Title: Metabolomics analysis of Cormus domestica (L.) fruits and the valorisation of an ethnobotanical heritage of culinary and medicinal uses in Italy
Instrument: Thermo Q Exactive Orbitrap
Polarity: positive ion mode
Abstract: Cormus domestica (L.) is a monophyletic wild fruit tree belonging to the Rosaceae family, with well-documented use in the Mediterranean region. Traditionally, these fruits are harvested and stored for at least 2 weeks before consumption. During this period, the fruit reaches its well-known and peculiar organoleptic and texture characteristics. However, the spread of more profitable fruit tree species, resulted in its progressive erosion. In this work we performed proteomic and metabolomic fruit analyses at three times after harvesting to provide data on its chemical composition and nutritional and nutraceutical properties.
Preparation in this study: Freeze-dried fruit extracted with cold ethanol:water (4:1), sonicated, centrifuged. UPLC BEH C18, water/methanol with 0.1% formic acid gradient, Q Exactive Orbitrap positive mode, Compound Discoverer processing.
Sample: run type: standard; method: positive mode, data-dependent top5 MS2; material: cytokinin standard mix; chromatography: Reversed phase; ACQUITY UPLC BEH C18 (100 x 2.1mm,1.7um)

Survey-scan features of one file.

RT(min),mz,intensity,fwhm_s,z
11.16,493.386,3.6e5,6,-
11.16,125.096,3.0e5,17,-
11.16,219.174,2.9e5,8,-
11.16,764.834,2.6e5,9,-
11.18,906.759,4.5e5,29,1
11.18,211.130,2.9e5,25,-
11.18,303.897,2.7e5,32,-
11.18,305.245,2.6e5,9,-
11.18,281.136,2.3e5,6,-
11.19,149.006,6.8e5,14,-
11.19,132.102,2.5e5,13,-
11.20,333.049,3.3e5,23,-
11.20,104.070,3.3e5,24,-
11.20,245.050,2.8e5,11,-
11.20,172.094,2.6e5,8,-
11.20,237.074,2.0e5,11,-
11.22,306.894,2.5e5,6,-
11.22,136.036,2.4e5,5,-
11.23,565.407,7.2e5,3,-
11.23,216.999,2.8e5,13,-
11.23,289.925,2.4e5,9,-
11.24,350.342,1.4e6,2,-
11.24,128.070,3.2e5,13,-
11.24,141.091,3.1e5,10,-
11.24,88.952,2.8e5,13,-
11.24,155.154,2.5e5,12,-
11.26,162.992,1.1e6,13,-
11.26,811.605,5.1e5,8,1
11.26,153.052,3.2e5,19,-
11.27,149.006,6.7e5,18,-
11.27,492.404,6.5e5,10,-
11.27,859.605,5.4e5,6,1
11.27,575.412,2.9e5,7,-
11.27,321.240,2.6e5,22,-
11.27,203.043,2.2e5,13,-
11.28,464.373,1.6e6,10,-
11.28,831.574,6.2e5,6,1
11.28,168.919,3.0e5,14,-
11.30,905.756,7.2e5,25,-
11.30,172.988,6.7e5,90,-
11.30,509.285,4.6e5,7,-
11.30,155.001,3.0e5,23,-
11.30,94.065,2.4e5,18,-
11.31,116.990,4.3e5,15,-
11.31,372.882,2.4e5,15,-
11.31,265.141,2.4e5,11,-
11.32,101.003,2.9e5,6,-
11.34,433.330,7.3e5,8,-
11.34,297.167,3.9e5,101,-
11.34,187.094,3.0e5,23,-
11.34,195.122,2.2e5,4,-
11.35,297.279,5.6e5,3,-
11.35,158.087,2.7e5,9,-
11.35,235.130,2.3e5,13,-
11.36,162.950,2.4e5,10,-
11.36,277.214,2.4e5,6,-
11.38,85.076,2.6e5,5,-
11.40,237.074,2.5e5,13,-
11.40,673.502,2.4e5,6,-
11.40,177.977,2.3e5,10,-
11.41,141.958,1.0e6,9,-
11.41,298.200,2.8e5,9,-
11.41,143.068,2.4e5,6,-
11.41,365.105,2.4e5,9,-
11.41,166.064,2.3e5,11,-
11.43,307.225,3.1e5,6,-
11.43,212.935,2.5e5,9,-
11.43,285.131,2.4e5,6,-
11.43,183.026,2.1e5,6,-
11.45,162.992,9.8e5,16,-
11.45,379.245,3.7e5,34,-
11.45,306.894,3.3e5,30,-
11.45,104.107,2.6e5,5,-
11.47,155.107,2.8e5,6,-
11.48,125.107,3.4e5,28,-
11.48,136.000,2.6e5,32,-
11.49,472.436,1.6e6,2,-
11.49,517.347,8.4e5,2,-
11.49,839.636,6.3e5,6,-
11.49,421.329,4.5e5,5,-
11.49,575.412,2.6e5,9,-
11.51,337.198,3.3e5,9,-
11.51,128.070,2.9e5,10,-
11.51,109.101,2.8e5,18,-
11.51,144.138,2.6e5,21,-
11.51,116.071,2.4e5,8,-
11.51,299.146,2.4e5,7,-
11.51,130.965,2.3e5,6,-
11.51,310.867,2.1e5,5,-
11.52,193.055,3.2e5,13,-
11.52,255.149,3.1e5,36,-
11.52,262.992,3.1e5,49,-
11.52,221.938,3.0e5,17,-
11.52,311.183,3.0e5,24,-
11.52,306.932,2.6e5,12,-
11.52,203.059,2.3e5,6,-
11.52,187.133,2.1e5,6,-
11.53,334.915,2.9e5,10,-
11.53,90.091,2.4e5,11,-
11.53,136.969,2.3e5,6,-
11.55,425.361,4.7e5,9,-
11.55,101.003,2.6e5,14,-
11.56,162.991,1.0e6,4,-
11.57,132.102,2.8e5,26,-
11.57,218.920,2.6e5,32,-
11.57,362.240,2.4e5,13,-
11.59,125.096,3.0e5,22,-
11.59,281.136,2.8e5,18,-
11.59,159.967,2.4e5,6,-
11.60,225.034,7.0e5,78,-
11.60,196.014,2.5e5,43,-
11.60,177.977,2.5e5,6,-
11.61,141.958,1.1e6,9,-
11.61,193.083,5.5e5,171,-
11.61,87.078,3.3e5,37,-
11.61,215.052,3.2e5,46,-
11.61,285.131,3.0e5,20,-
11.61,256.263,2.6e5,4,-
11.61,286.959,2.5e5,9,-
11.61,127.073,2.5e5,9,-
11.61,215.088,2.5e5,17,-
11.61,94.065,2.2e5,6,-
11.62,149.023,1.6e6,11,-
11.62,298.199,2.9e5,4,-
11.62,227.089,2.6e5,29,-
11.62,116.972,2.6e5,15,-
11.62,296.220,2.4e5,4,-
11.64,87.083,4.7e5,5,-
11.64,172.094,3.9e5,26,-
11.64,108.926,2.2e5,8,-
11.65,162.991,9.3e5,6,-
11.65,83.010,2.9e5,32,-
11.65,622.842,2.2e5,9,-
11.66,131.001,3.5e5,70,-
11.66,155.154,3.5e5,22,-
11.68,155.107,3.3e5,12,-
11.68,174.983,2.6e5,10,-
11.69,85.076,2.5e5,20,-
11.70,317.115,4.5e5,55,-
11.70,115.075,2.8e5,19,-
11.70,184.977,2.6e5,8,-
11.72,149.020,5.9e5,19,-
11.72,553.459,5.0e5,46,-
11.72,900.808,2.6e5,10,-
11.73,469.328,1.4e6,5,-
11.73,213.109,6.0e5,125,-
11.73,217.047,4.5e5,51,-
11.73,155.068,2.6e5,5,-
11.73,191.982,2.3e5,5,-
11.74,162.991,1.0e6,9,-
11.74,269.172,3.2e5,35,-
11.74,219.026,3.1e5,47,-
11.74,158.087,2.9e5,21,-
11.74,289.177,2.9e5,25,-
11.76,149.023,1.4e6,5,-
11.76,917.719,4.3e5,7,-
11.76,133.040,3.5e5,34,-
11.76,311.183,3.3e5,21,-
11.76,174.983,2.9e5,15,-
11.76,425.287,2.3e5,7,-
11.77,199.057,3.0e5,33,-
11.77,97.028,2.9e5,9,-
11.77,314.931,2.8e5,8,-
11.77,379.245,2.5e5,5,-
11.78,340.932,5.8e5,117,-
11.78,691.548,5.1e5,5,-
11.78,334.914,3.4e5,14,-
11.78,523.600,3.0e5,26,-
11.78,313.956,2.7e5,11,-
11.78,393.209,2.5e5,6,-
11.78,395.276,2.4e5,6,-
11.80,659.522,7.1e5,8,-
11.80,273.167,5.3e5,156,-
11.80,283.151,3.2e5,72,-
11.80,90.091,3.2e5,9,-
11.80,481.253,2.8e5,8,-
11.80,135.992,2.5e5,6,-
11.81,136.969,3.2e5,11,-
11.81,257.136,2.9e5,18,-
11.82,281.136,3.9e5,21,-
11.82,362.241,2.7e5,11,-
11.82,82.945,2.5e5,7,-
11.82,124.976,2.3e5,7,-
11.84,288.990,3.7e5,54,-
11.84,216.999,3.4e5,27,-
11.84,74.097,3.3e5,54,-
11.84,203.043,3.0e5,64,-
11.84,152.008,2.9e5,10,-
11.84,128.989,2.9e5,19,-
11.84,141.091,2.7e5,6,-
11.84,256.263,2.5e5,6,-
11.84,157.002,2.4e5,5,-
11.85,149.006,8.7e5,46,-
11.85,212.935,3.0e5,10,-
11.85,298.200,3.0e5,22,-
11.86,657.506,1.1e6,6,1
11.86,176.023,4.0e5,92,-
11.86,83.010,3.2e5,7,-
11.86,237.074,3.1e5,15,-
11.86,116.972,3.1e5,13,-
